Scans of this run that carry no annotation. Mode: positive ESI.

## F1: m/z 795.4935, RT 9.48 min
{"masses": [133.075, 793.557, 134.086, 516.305, 349.825, 628.464, 322.979, 396.261, 449.861, 76.969, 667.940, 366.005, 122.046, 140.976, 228.980, 634.370, 510.151, 635.087, 87.870, 491.823, 293.997, 359.208, 408.953, 165.083, 302.213, 429.295, 590.388, 136.115, 186.988, 268.998, 487.067, 500.798, 695.399, 506.533, 565.135, 604.855], "heights": [999, 392, 274, 168, 155, 152, 146, 146, 144, 130, 125, 123, 115, 112, 112, 112, 109, 107, 104, 104, 101, 101, 101, 99, 96, 96, 96, 93, 93, 93, 93, 93, 93, 91, 91, 91]}

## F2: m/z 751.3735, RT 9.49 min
{"masses": [749.539, 709.380, 711.387, 710.394, 712.375, 713.387, 710.475, 587.579, 709.502, 711.591, 462.898, 191.100, 266.897, 585.424, 104.991, 317.063, 565.131, 374.030, 296.968, 686.471, 329.815, 476.239, 546.233, 712.844, 366.127, 390.416, 407.190, 709.582, 710.658, 284.826, 631.449, 705.478, 371.164, 600.759, 650.464, 692.878], "heights": [999, 660, 398, 258, 134, 95, 90, 74, 68, 66, 64, 60, 60, 58, 57, 56, 56, 55, 54, 54, 53, 53, 53, 53, 51, 50, 50, 50, 50, 49, 49, 48, 47, 45, 45, 45]}

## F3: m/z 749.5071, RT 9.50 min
{"masses": [709.375, 711.384, 710.378, 712.373, 147.098, 710.465, 695.341, 565.114, 268.999, 455.297, 438.054, 419.765, 634.511, 468.068, 235.114, 713.410, 183.136, 543.142, 713.377, 522.214, 647.389, 672.300, 186.987, 344.888, 470.916, 660.350, 710.515, 544.923, 246.957, 317.010, 412.104, 664.532, 709.524, 747.433, 266.899, 270.882], "heights": [999, 670, 509, 185, 151, 140, 134, 125, 119, 115, 112, 110, 110, 102, 100, 100, 95, 91, 91, 87, 87, 87, 85, 85, 85, 85, 85, 83, 81, 81, 81, 81, 81, 81, 78, 78]}

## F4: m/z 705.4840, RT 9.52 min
{"masses": [551.331, 607.390, 663.454, 495.263, 664.459, 608.401, 552.335, 228.985, 269.005, 553.329, 439.200, 439.217, 607.043, 266.888, 242.861, 496.276, 550.381, 147.088, 264.896, 381.296, 184.887, 227.217, 406.315, 267.899, 664.932, 616.294, 133.076, 353.117, 521.591, 703.456, 565.115, 702.112, 358.142, 562.361, 665.499, 703.419], "heights": [999, 820, 607, 583, 493, 220, 171, 163, 153, 145, 143, 133, 133, 120, 112, 112, 106, 100, 94, 94, 90, 90, 90, 88, 88, 84, 82, 82, 82, 82, 79, 79, 77, 77, 77, 77]}

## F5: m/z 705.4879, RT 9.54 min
{"masses": [663.451, 551.331, 607.393, 495.266, 664.463, 552.332, 608.403, 268.994, 440.198, 496.270, 182.899, 175.125, 607.480, 609.142, 497.257, 294.007, 323.933, 441.011, 470.114, 228.998, 439.207, 186.993, 269.081, 376.025, 266.894, 348.899, 383.152, 384.763, 551.423, 703.482, 703.436, 211.990, 565.126, 703.197, 184.894, 291.890], "heights": [999, 928, 725, 622, 585, 467, 395, 324, 185, 179, 174, 140, 140, 137, 134, 132, 132, 129, 129, 127, 127, 119, 119, 119, 116, 116, 116, 116, 116, 116, 113, 111, 111, 111, 108, 108]}

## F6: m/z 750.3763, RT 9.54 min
{"masses": [709.383, 711.375, 710.381, 712.384, 694.336, 186.998, 339.056, 653.357, 671.078, 713.365, 183.203, 333.073, 711.533, 673.512, 399.096, 417.983, 499.184, 503.168, 667.215, 211.079, 429.278, 501.194, 269.004, 219.054, 505.244, 331.877, 381.287, 624.059, 673.048, 255.943, 697.435, 713.215, 318.988, 331.153, 593.259, 712.520], "heights": [999, 588, 446, 335, 108, 97, 87, 84, 82, 82, 81, 79, 79, 78, 73, 71, 71, 71, 71, 70, 70, 70, 68, 66, 66, 63, 63, 63, 63, 61, 61, 61, 60, 60, 60, 60]}

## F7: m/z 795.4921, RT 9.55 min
{"masses": [133.076, 793.560, 134.074, 685.426, 130.170, 538.018, 269.173, 793.425, 275.011, 184.895, 430.292, 439.149, 433.131, 388.889, 189.980, 635.938, 679.226, 92.053, 129.988, 655.331, 136.111, 324.868, 175.125, 428.285, 529.189, 686.429, 362.880, 715.277, 442.870, 711.348, 528.920, 269.999, 568.252, 656.915, 795.482, 227.202], "heights": [999, 180, 111, 111, 107, 100, 98, 98, 92, 88, 88, 86, 84, 82, 80, 80, 80, 78, 78, 77, 73, 73, 71, 71, 67, 67, 65, 65, 63, 63, 61, 57, 57, 57, 57, 55]}

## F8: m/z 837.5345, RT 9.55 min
{"masses": [175.123, 176.122, 709.421, 834.303, 515.167, 315.023, 795.999, 533.273, 184.895, 429.282, 173.109, 761.138, 430.994, 186.990, 403.019, 592.817, 555.019, 791.091, 145.081, 251.982, 395.197, 567.110, 685.455, 835.473, 208.096, 339.975, 515.036, 656.823, 478.837, 517.344, 647.130, 773.316, 544.175, 835.539, 430.090, 512.984], "heights": [999, 222, 176, 134, 119, 92, 92, 90, 86, 86, 84, 82, 81, 77, 77, 77, 75, 73, 71, 71, 70, 70, 70, 70, 68, 68, 68, 68, 66, 66, 66, 66, 64, 64, 62, 62]}

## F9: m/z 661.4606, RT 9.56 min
{"masses": [495.266, 228.984, 175.122, 607.377, 439.200, 104.995, 552.314, 608.406, 620.904, 659.550, 349.814, 489.919, 176.118, 440.173, 519.305, 384.143, 569.590, 514.837, 495.375, 218.173, 529.130, 551.325, 174.142, 289.899, 500.998, 251.020, 659.150, 265.165, 186.997, 349.899, 373.123, 581.430, 543.401, 578.337, 565.152, 172.971], "heights": [999, 574, 500, 381, 317, 297, 287, 257, 257, 252, 242, 242, 237, 237, 237, 233, 233, 228, 223, 218, 218, 218, 213, 213, 213, 208, 208, 203, 198, 198, 198, 198, 193, 193, 188, 183]}

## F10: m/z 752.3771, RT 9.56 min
{"masses": [709.375, 711.382, 710.379, 712.376, 749.543, 750.541, 713.385, 698.376, 725.804, 733.001, 450.772, 532.012, 730.419, 559.507, 565.126, 344.696, 693.612, 708.979, 228.980, 709.709, 594.071, 655.341, 566.173, 709.567, 319.102, 104.985, 187.000, 535.301, 416.317, 445.947, 614.718, 544.148, 620.869, 693.384, 695.346, 213.002], "heights": [999, 805, 781, 456, 260, 188, 159, 126, 126, 124, 122, 122, 111, 109, 109, 107, 100, 100, 98, 98, 96, 96, 94, 94, 92, 89, 89, 89, 87, 87, 87, 85, 85, 85, 85, 83]}

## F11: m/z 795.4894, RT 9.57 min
{"masses": [133.077, 793.552, 766.535, 134.083, 547.079, 345.964, 130.164, 147.091, 133.106, 407.109, 425.062, 487.168, 549.192, 686.482, 326.070, 428.294, 269.999, 389.917, 434.022, 439.111, 490.765, 494.065, 106.883, 133.049, 510.075, 686.429, 128.959, 674.721, 575.171, 665.039, 135.001, 271.996, 406.865, 633.784, 711.385, 282.836], "heights": [999, 225, 175, 148, 140, 135, 130, 127, 125, 117, 114, 114, 114, 114, 111, 109, 106, 106, 106, 101, 101, 101, 98, 98, 98, 98, 95, 95, 93, 93, 90, 90, 90, 90, 90, 87]}

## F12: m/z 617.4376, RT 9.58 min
{"masses": [615.583, 129.991, 371.167, 128.959, 271.003, 454.148, 104.987, 349.706, 374.695, 542.294, 149.841, 187.009, 191.942, 212.914, 393.996, 558.021, 176.123, 184.893, 268.990, 130.029, 133.074, 164.915, 311.307, 372.158, 415.952, 465.336, 226.888, 266.887, 271.966, 290.021, 425.312, 443.891, 541.146, 284.853, 293.990, 324.814], "heights": [999, 352, 339, 253, 236, 227, 219, 219, 219, 219, 210, 210, 210, 210, 206, 197, 193, 189, 189, 184, 184, 184, 180, 180, 176, 176, 172, 172, 172, 172, 172, 172, 172, 167, 167, 167]}

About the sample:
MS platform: impact
Preparation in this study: Sea surface water extracted on C18 or carbon solid phase; aerosol collected as sea spray; injections of 5-20 uL; reversed-phase LC on Bruker maXis Impact QTOF.
Material: sea spray aerosol
Extract: aerosol headspace collection
Method: injection 10 uL
Dataset: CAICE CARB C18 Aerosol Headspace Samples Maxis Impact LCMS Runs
